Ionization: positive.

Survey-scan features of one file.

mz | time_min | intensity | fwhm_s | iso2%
646.619 | 16.02 | 8.5e1 | 28 | -
491.427 | 16.02 | 8.4e1 | 21 | -
459.355 | 16.02 | 8.4e1 | 11 | -
291.256 | 16.02 | 5.8e1 | 16 | -
678.264 | 16.02 | 3.4e1 | 11 | -
494.811 | 16.02 | 3.2e1 | 4 | -
537.512 | 16.03 | 1.1e2 | 6 | -
579.560 | 16.03 | 1.0e2 | 27 | -
452.407 | 16.03 | 9.8e1 | 7 | -
495.467 | 16.03 | 8.9e1 | 7 | -
493.441 | 16.03 | 8.9e1 | 8 | -
501.406 | 16.03 | 8.8e1 | 4 | -
642.567 | 16.03 | 8.2e1 | 7 | -
553.419 | 16.03 | 7.9e1 | 5 | -
463.393 | 16.03 | 7.2e1 | 7 | -
499.402 | 16.03 | 7.2e1 | 5 | -
141.963 | 16.03 | 6.4e1 | 7 | -
353.294 | 16.03 | 5.1e1 | 6 | -
363.262 | 16.03 | 5.0e1 | 4 | -
649.658 | 16.03 | 3.7e1 | 3 | -
611.632 | 16.03 | 3.5e1 | 3 | -
511.498 | 16.04 | 9.5e1 | 10 | -
601.511 | 16.04 | 9.2e1 | 4 | -
465.408 | 16.04 | 9.1e1 | 14 | -
475.397 | 16.04 | 8.9e1 | 27 | -
605.564 | 16.04 | 8.8e1 | 8 | -
505.450 | 16.04 | 8.1e1 | 10 | -
568.476 | 16.04 | 5.6e1 | 5 | -
500.404 | 16.04 | 4.5e1 | 5 | -
381.336 | 16.04 | 3.9e1 | 5 | -
684.212 | 16.04 | 3.1e1 | 6 | -
618.598 | 16.05 | 1.0e2 | 5 | -
447.368 | 16.05 | 7.7e1 | 2 | -
746.569 | 16.05 | 7.1e1 | 7 | -
640.584 | 16.05 | 6.2e1 | 4 | -
658.628 | 16.05 | 5.6e1 | 8 | -
688.517 | 16.05 | 4.5e1 | 7 | -
557.468 | 16.06 | 9.2e1 | 15 | -
391.293 | 16.06 | 9.0e1 | 6 | -
503.423 | 16.06 | 8.7e1 | 14 | -
484.485 | 16.06 | 6.5e1 | 13 | -
444.351 | 16.06 | 4.8e1 | 6 | -
382.342 | 16.06 | 3.9e1 | 6 | -
494.462 | 16.07 | 1.2e2 | 11 | -
615.506 | 16.07 | 1.1e2 | 4 | -
568.573 | 16.07 | 1.1e2 | 4 | -
702.545 | 16.07 | 9.8e1 | 3 | -
664.661 | 16.07 | 7.4e1 | 6 | -
489.413 | 16.07 | 7.3e1 | 12 | -
448.381 | 16.07 | 6.7e1 | 18 | -
672.530 | 16.07 | 6.6e1 | 6 | -
354.291 | 16.07 | 5.3e1 | 14 | -
393.316 | 16.07 | 5.0e1 | 20 | -
675.666 | 16.07 | 3.4e1 | 4 | -
563.533 | 16.07 | 9.3e1 | 5 | -
612.523 | 16.07 | 9.2e1 | 4 | -
487.379 | 16.07 | 9.1e1 | 22 | -
477.405 | 16.07 | 8.8e1 | 9 | -
425.375 | 16.07 | 8.5e1 | 7 | -
451.389 | 16.07 | 8.3e1 | 9 | -
453.408 | 16.07 | 7.9e1 | 3 | -
476.413 | 16.07 | 7.0e1 | 28 | -
422.375 | 16.07 | 6.2e1 | 5 | -
371.277 | 16.07 | 5.9e1 | 4 | -
660.505 | 16.07 | 5.7e1 | 11 | -
458.371 | 16.07 | 3.9e1 | 4 | -
583.605 | 16.07 | 3.6e1 | 6 | -
468.391 | 16.08 | 1.1e2 | 4 | -
549.513 | 16.08 | 1.0e2 | 7 | -
601.521 | 16.08 | 1.0e2 | 12 | -
459.353 | 16.08 | 9.4e1 | 9 | -
584.494 | 16.08 | 8.7e1 | 11 | -
681.444 | 16.08 | 8.5e1 | 5 | -
746.575 | 16.08 | 7.4e1 | 12 | -
488.402 | 16.08 | 6.6e1 | 7 | -
433.351 | 16.08 | 6.5e1 | 34 | -
684.621 | 16.08 | 6.1e1 | 5 | -
644.600 | 16.08 | 6.1e1 | 5 | -
471.366 | 16.08 | 5.6e1 | 9 | -
688.686 | 16.08 | 5.4e1 | 3 | -
686.562 | 16.08 | 5.2e1 | 4 | -
442.440 | 16.08 | 4.3e1 | 5 | -
527.544 | 16.08 | 4.0e1 | 12 | -
513.422 | 16.09 | 8.9e1 | 23 | -
587.504 | 16.09 | 8.7e1 | 5 | -
446.349 | 16.09 | 7.3e1 | 5 | -
470.463 | 16.09 | 5.5e1 | 5 | -
368.309 | 16.09 | 4.9e1 | 4 | -
790.588 | 16.09 | 4.7e1 | 2 | -
355.293 | 16.09 | 4.7e1 | 6 | -
352.303 | 16.09 | 4.3e1 | 10 | -
412.388 | 16.09 | 4.2e1 | 4 | -
742.617 | 16.09 | 3.9e1 | 5 | -
729.613 | 16.09 | 3.8e1 | 5 | -
546.496 | 16.10 | 1.1e2 | 15 | -
636.636 | 16.10 | 1.0e2 | 4 | -
426.395 | 16.10 | 9.7e1 | 14 | -
634.627 | 16.10 | 9.6e1 | 14 | -
630.596 | 16.10 | 7.7e1 | 10 | -
603.556 | 16.10 | 7.2e1 | 5 | -
699.600 | 16.10 | 5.0e1 | 5 | -
647.617 | 16.10 | 4.8e1 | 4 | -
336.299 | 16.10 | 4.7e1 | 4 | -
704.697 | 16.10 | 3.9e1 | 4 | -
598.625 | 16.10 | 3.4e1 | 4 | -
716.712 | 16.10 | 2.9e1 | 4 | -
602.556 | 16.11 | 1.1e2 | 29 | -
497.488 | 16.11 | 6.1e1 | 6 | -
696.636 | 16.11 | 5.0e1 | 4 | -
658.641 | 16.11 | 4.4e1 | 7 | -
513.528 | 16.11 | 3.8e1 | 11 | -
215.127 | 16.11 | 3.3e1 | 9 | -
708.516 | 16.11 | 3.2e1 | 3 | -
582.593 | 16.12 | 9.8e1 | 26 | -
589.549 | 16.12 | 9.3e1 | 9 | -
544.469 | 16.12 | 7.6e1 | 5 | -
421.348 | 16.12 | 7.0e1 | 5 | -
526.537 | 16.12 | 6.8e1 | 13 | -
425.380 | 16.12 | 6.3e1 | 3 | -
434.370 | 16.12 | 5.0e1 | 20 | -
444.342 | 16.12 | 4.1e1 | 7 | -
395.340 | 16.12 | 3.5e1 | 9 | -
528.560 | 16.12 | 3.2e1 | 10 | -
556.449 | 16.13 | 1.1e2 | 5 | -
411.357 | 16.13 | 8.6e1 | 21 | -
443.342 | 16.13 | 8.5e1 | 9 | -
481.442 | 16.13 | 8.3e1 | 7 | -
593.570 | 16.13 | 8.2e1 | 9 | -
517.442 | 16.13 | 8.1e1 | 12 | -
676.653 | 16.13 | 6.4e1 | 4 | -
663.465 | 16.13 | 5.7e1 | 6 | -
489.334 | 16.13 | 4.9e1 | 4 | -
624.533 | 16.13 | 4.4e1 | 7 | -
511.403 | 16.13 | 4.3e1 | 8 | -
795.548 | 16.13 | 3.8e1 | 14 | -
597.623 | 16.13 | 3.8e1 | 3 | -
702.550 | 16.13 | 1.1e2 | 7 | -
527.428 | 16.13 | 1.1e2 | 5 | -
599.515 | 16.13 | 8.6e1 | 7 | -
670.591 | 16.13 | 8.5e1 | 14 | -
498.502 | 16.13 | 7.0e1 | 22 | -
515.416 | 16.13 | 7.0e1 | 3 | -
141.986 | 16.13 | 5.6e1 | 5 | -
609.518 | 16.13 | 5.2e1 | 5 | -
707.498 | 16.13 | 4.5e1 | 13 | -
747.565 | 16.13 | 3.8e1 | 4 | -
686.201 | 16.13 | 3.2e1 | 5 | -
791.602 | 16.13 | 3.1e1 | 3 | -
615.519 | 16.14 | 1.2e2 | 9 | -
561.500 | 16.14 | 9.8e1 | 4 | -
436.381 | 16.14 | 8.8e1 | 22 | -
399.306 | 16.14 | 8.2e1 | 6 | -
415.305 | 16.14 | 8.1e1 | 9 | -
697.582 | 16.14 | 4.5e1 | 4 | -
383.329 | 16.14 | 3.4e1 | 5 | -
357.264 | 16.15 | 1.1e2 | 14 | -
632.609 | 16.15 | 9.7e1 | 16 | -
490.430 | 16.15 | 8.1e1 | 15 | -
467.433 | 16.15 | 6.4e1 | 7 | -
569.586 | 16.15 | 6.4e1 | 13 | -
389.287 | 16.15 | 5.6e1 | 11 | -
666.695 | 16.15 | 3.8e1 | 5 | -
684.208 | 16.15 | 3.7e1 | 4 | -
625.649 | 16.15 | 3.7e1 | 4 | -
359.245 | 16.15 | 3.2e1 | 7 | -
366.321 | 16.16 | 1.1e2 | 43 | -
523.489 | 16.16 | 1.1e2 | 3 | -
512.412 | 16.16 | 1.0e2 | 6 | -
563.526 | 16.16 | 9.7e1 | 8 | -
591.562 | 16.16 | 8.8e1 | 7 | -
473.365 | 16.16 | 8.2e1 | 7 | -
511.493 | 16.16 | 8.0e1 | 5 | -
408.360 | 16.16 | 7.9e1 | 25 | -
624.630 | 16.16 | 7.7e1 | 6 | -
453.403 | 16.16 | 7.7e1 | 6 | -
450.397 | 16.16 | 7.4e1 | 15 | -
146.982 | 16.16 | 7.3e1 | 32 | -
217.105 | 16.16 | 6.1e1 | 12 | -
638.657 | 16.16 | 5.6e1 | 5 | -
486.390 | 16.16 | 5.6e1 | 10 | -
412.379 | 16.16 | 4.7e1 | 5 | -
353.293 | 16.16 | 4.5e1 | 10 | -
381.327 | 16.16 | 3.9e1 | 8 | -
378.304 | 16.16 | 3.6e1 | 6 | -
565.542 | 16.17 | 9.5e1 | 5 | -
648.633 | 16.17 | 9.0e1 | 22 | -
533.480 | 16.17 | 7.0e1 | 4 | -
685.559 | 16.17 | 5.2e1 | 4 | -
541.556 | 16.17 | 4.7e1 | 9 | -
649.644 | 16.17 | 4.5e1 | 4 | -
611.497 | 16.17 | 4.4e1 | 3 | -
542.572 | 16.17 | 3.8e1 | 4 | -
679.466 | 16.17 | 3.2e1 | 4 | -
468.394 | 16.18 | 1.2e2 | 5 | -
506.466 | 16.18 | 9.6e1 | 11 | -
479.424 | 16.18 | 8.9e1 | 3 | -
525.506 | 16.18 | 8.2e1 | 2 | -
585.485 | 16.18 | 7.9e1 | 5 | -
499.402 | 16.18 | 7.7e1 | 6 | -
558.495 | 16.18 | 7.6e1 | 7 | -
502.414 | 16.18 | 6.9e1 | 5 | -
575.422 | 16.18 | 6.4e1 | 5 | -
553.436 | 16.18 | 6.3e1 | 6 | -
644.498 | 16.18 | 6.2e1 | 3 | -
141.961 | 16.18 | 5.5e1 | 3 | -
385.287 | 16.18 | 5.4e1 | 6 | -
365.290 | 16.18 | 4.9e1 | 12 | -
610.526 | 16.18 | 4.7e1 | 9 | -
398.375 | 16.18 | 4.6e1 | 9 | -
751.523 | 16.18 | 4.4e1 | 6 | -
417.319 | 16.18 | 3.9e1 | 6 | -
663.657 | 16.18 | 3.5e1 | 4 | -
229.145 | 16.18 | 2.9e1 | 5 | -
622.619 | 16.18 | 1.1e2 | 30 | -
435.372 | 16.18 | 7.9e1 | 3 | -
698.604 | 16.18 | 6.2e1 | 14 | -
596.505 | 16.18 | 5.2e1 | 5 | -
407.336 | 16.18 | 4.7e1 | 10 | -
322.295 | 16.18 | 4.6e1 | 10 | -
112.089 | 16.18 | 4.2e1 | 13 | -
688.510 | 16.18 | 4.1e1 | 6 | -
243.890 | 16.18 | 3.6e1 | 4 | -
251.188 | 16.18 | 3.6e1 | 12 | -
464.416 | 16.19 | 8.1e1 | 6 | -
581.568 | 16.19 | 8.0e1 | 6 | -
516.445 | 16.19 | 7.1e1 | 18 | -
182.970 | 16.19 | 7.0e1 | 4 | -
644.621 | 16.19 | 5.6e1 | 4 | -
103.958 | 16.19 | 4.7e1 | 35 | -
341.282 | 16.19 | 3.1e1 | 5 | -
629.536 | 16.20 | 8.4e1 | 8 | -
530.450 | 16.20 | 8.4e1 | 10 | -
610.622 | 16.20 | 7.2e1 | 6 | -
421.356 | 16.20 | 7.0e1 | 8 | -
448.375 | 16.20 | 6.9e1 | 4 | -
664.673 | 16.20 | 6.2e1 | 28 | -
674.661 | 16.20 | 5.9e1 | 6 | -
354.289 | 16.20 | 5.8e1 | 5 | -
690.684 | 16.20 | 5.3e1 | 8 | -
471.359 | 16.20 | 4.9e1 | 5 | -
393.323 | 16.20 | 4.6e1 | 3 | -
639.545 | 16.20 | 4.4e1 | 4 | -
384.359 | 16.20 | 4.2e1 | 4 | -
406.342 | 16.20 | 3.6e1 | 8 | -
570.597 | 16.20 | 3.3e1 | 6 | -
512.416 | 16.21 | 1.2e2 | 37 | -
557.458 | 16.21 | 1.0e2 | 10 | -
545.468 | 16.21 | 8.1e1 | 7 | -
654.585 | 16.21 | 7.6e1 | 4 | -
533.378 | 16.21 | 7.2e1 | 4 | -
439.394 | 16.21 | 6.8e1 | 7 | -
429.314 | 16.21 | 6.4e1 | 4 | -
384.349 | 16.21 | 3.7e1 | 4 | -
834.616 | 16.21 | 3.3e1 | 4 | -
795.547 | 16.21 | 3.1e1 | 5 | -
494.809 | 16.21 | 3.0e1 | 6 | -
612.524 | 16.22 | 8.2e1 | 4 | -
568.471 | 16.22 | 8.0e1 | 13 | -
273.169 | 16.22 | 7.5e1 | 36 | -
479.430 | 16.22 | 7.3e1 | 6 | -
676.659 | 16.22 | 6.7e1 | 3 | -
365.285 | 16.22 | 5.0e1 | 6 | -
742.637 | 16.22 | 4.6e1 | 6 | -
352.309 | 16.22 | 4.0e1 | 6 | -
678.265 | 16.22 | 3.9e1 | 5 | -
713.605 | 16.22 | 3.9e1 | 4 | -
527.536 | 16.22 | 3.7e1 | 7 | -
438.390 | 16.23 | 1.2e2 | 6 | -
509.481 | 16.23 | 9.2e1 | 30 | -
453.412 | 16.23 | 7.6e1 | 5 | -
553.554 | 16.23 | 6.7e1 | 3 | -
319.298 | 16.23 | 6.1e1 | 5 | -
427.392 | 16.23 | 5.9e1 | 5 | -
470.468 | 16.23 | 5.3e1 | 6 | -
355.294 | 16.23 | 5.3e1 | 4 | -
674.518 | 16.23 | 5.0e1 | 5 | -
672.652 | 16.23 | 4.3e1 | 4 | -
229.139 | 16.23 | 2.8e1 | 4 | -
568.579 | 16.24 | 1.1e2 | 23 | -
366.317 | 16.24 | 1.0e2 | 5 | -
551.520 | 16.24 | 9.9e1 | 5 | -
443.335 | 16.24 | 8.7e1 | 8 | -
495.461 | 16.24 | 8.7e1 | 20 | -
422.367 | 16.24 | 8.4e1 | 4 | -
593.487 | 16.24 | 4.5e1 | 3 | -
499.503 | 16.24 | 4.0e1 | 9 | -
582.588 | 16.24 | 1.0e2 | 8 | -
452.403 | 16.24 | 9.9e1 | 12 | -
494.457 | 16.24 | 9.5e1 | 2 | -
659.532 | 16.24 | 9.0e1 | 12 | -
543.446 | 16.24 | 8.5e1 | 4 | -
437.382 | 16.24 | 8.3e1 | 6 | -
541.436 | 16.24 | 7.8e1 | 4 | -
503.434 | 16.24 | 7.4e1 | 4 | -
597.503 | 16.24 | 7.3e1 | 9 | -
595.594 | 16.24 | 7.0e1 | 6 | -
641.546 | 16.24 | 6.9e1 | 3 | -
716.556 | 16.24 | 4.7e1 | 4 | -
497.372 | 16.24 | 4.1e1 | 4 | -
487.382 | 16.25 | 1.1e2 | 13 | -
491.423 | 16.25 | 1.0e2 | 5 | -
700.591 | 16.25 | 8.6e1 | 3 | -
513.408 | 16.25 | 8.4e1 | 4 | -
512.514 | 16.25 | 8.3e1 | 9 | -
451.395 | 16.25 | 7.7e1 | 10 | -
515.426 | 16.25 | 7.4e1 | 4 | -
662.651 | 16.25 | 7.1e1 | 7 | -
703.544 | 16.25 | 6.9e1 | 5 | -
446.346 | 16.25 | 6.2e1 | 5 | -
601.511 | 16.26 | 1.1e2 | 7 | -
380.326 | 16.26 | 1.1e2 | 44 | -
523.497 | 16.26 | 1.0e2 | 9 | -
519.460 | 16.26 | 9.9e1 | 33 | -
632.598 | 16.26 | 9.8e1 | 3 | -
495.447 | 16.26 | 8.3e1 | 6 | -
660.642 | 16.26 | 7.2e1 | 17 | -
539.532 | 16.26 | 6.9e1 | 6 | -
397.343 | 16.26 | 6.7e1 | 9 | -
575.418 | 16.26 | 5.3e1 | 5 | -
514.414 | 16.26 | 5.2e1 | 5 | -
103.958 | 16.26 | 5.1e1 | 8 | -
688.668 | 16.26 | 4.8e1 | 6 | -
471.372 | 16.26 | 4.4e1 | 3 | -
584.503 | 16.27 | 9.9e1 | 4 | -
507.461 | 16.27 | 9.8e1 | 6 | -
493.449 | 16.27 | 8.0e1 | 4 | -
517.450 | 16.27 | 6.8e1 | 5 | -
569.489 | 16.27 | 6.5e1 | 5 | -
367.306 | 16.27 | 6.5e1 | 6 | -
502.421 | 16.27 | 6.5e1 | 13 | -
668.603 | 16.27 | 5.1e1 | 10 | -
217.108 | 16.27 | 5.1e1 | 7 | -
484.494 | 16.27 | 4.5e1 | 10 | -
369.316 | 16.27 | 3.9e1 | 4 | -
702.547 | 16.28 | 1.1e2 | 11 | -
459.353 | 16.28 | 9.5e1 | 11 | -
559.470 | 16.28 | 9.0e1 | 4 | -
591.562 | 16.28 | 8.4e1 | 8 | -
474.387 | 16.28 | 6.4e1 | 9 | -
355.299 | 16.28 | 4.8e1 | 3 | -
215.125 | 16.28 | 3.9e1 | 17 | -
603.467 | 16.28 | 3.7e1 | 4 | -
477.407 | 16.29 | 8.6e1 | 3 | -
437.374 | 16.29 | 8.4e1 | 13 | -
422.374 | 16.29 | 8.2e1 | 4 | -
488.405 | 16.29 | 5.7e1 | 4 | -
718.555 | 16.29 | 4.4e1 | 6 | -
658.647 | 16.29 | 4.4e1 | 5 | -
727.629 | 16.29 | 3.8e1 | 5 | -
514.522 | 16.29 | 3.1e1 | 3 | -
556.447 | 16.29 | 1.1e2 | 4 | -
494.458 | 16.29 | 1.0e2 | 12 | -
642.215 | 16.29 | 8.8e1 | 4 | -
650.653 | 16.29 | 8.3e1 | 8 | -
492.447 | 16.29 | 8.1e1 | 10 | -
598.513 | 16.29 | 7.8e1 | 9 | -
790.600 | 16.29 | 4.4e1 | 3 | -
542.574 | 16.29 | 3.5e1 | 5 | -
341.279 | 16.29 | 3.3e1 | 4 | -
651.670 | 16.29 | 3.3e1 | 4 | -
574.521 | 16.30 | 1.2e2 | 10 | -
615.512 | 16.30 | 1.1e2 | 8 | -
533.481 | 16.30 | 8.2e1 | 4 | -
553.543 | 16.30 | 7.7e1 | 11 | -
313.239 | 16.30 | 6.6e1 | 14 | -
625.521 | 16.30 | 6.5e1 | 8 | -
497.482 | 16.30 | 6.3e1 | 6 | -
434.366 | 16.30 | 5.9e1 | 14 | -
371.102 | 16.30 | 5.6e1 | 4 | -
398.380 | 16.30 | 5.2e1 | 4 | -
419.332 | 16.30 | 5.1e1 | 10 | -
546.489 | 16.31 | 9.9e1 | 12 | -
517.440 | 16.31 | 9.0e1 | 11 | -
489.411 | 16.31 | 8.7e1 | 4 | -
463.398 | 16.31 | 8.5e1 | 12 | -
273.166 | 16.31 | 8.3e1 | 5 | -
436.388 | 16.31 | 8.2e1 | 9 | -
610.620 | 16.31 | 7.3e1 | 4 | -
363.286 | 16.31 | 6.3e1 | 4 | -
712.604 | 16.31 | 5.5e1 | 7 | -
460.376 | 16.31 | 5.4e1 | 4 | -
747.574 | 16.31 | 4.9e1 | 10 | -
553.434 | 16.31 | 4.9e1 | 4 | -
610.187 | 16.31 | 4.4e1 | 14 | -
672.649 | 16.31 | 4.2e1 | 4 | -
636.648 | 16.32 | 8.5e1 | 10 | -
425.379 | 16.32 | 8.5e1 | 7 | -
449.380 | 16.32 | 8.2e1 | 7 | -
336.312 | 16.32 | 6.6e1 | 6 | -
182.967 | 16.32 | 5.3e1 | 6 | -
352.303 | 16.32 | 4.9e1 | 19 | -
365.289 | 16.32 | 4.5e1 | 6 | -
760.592 | 16.32 | 3.2e1 | 4 | -
763.540 | 16.32 | 3.0e1 | 3 | -
461.276 | 16.32 | 3.0e1 | 5 | -
618.582 | 16.33 | 1.2e2 | 4 | -
443.331 | 16.33 | 7.9e1 | 5 | -
461.375 | 16.33 | 7.9e1 | 8 | -
481.435 | 16.33 | 7.3e1 | 6 | -
490.433 | 16.33 | 7.1e1 | 11 | -
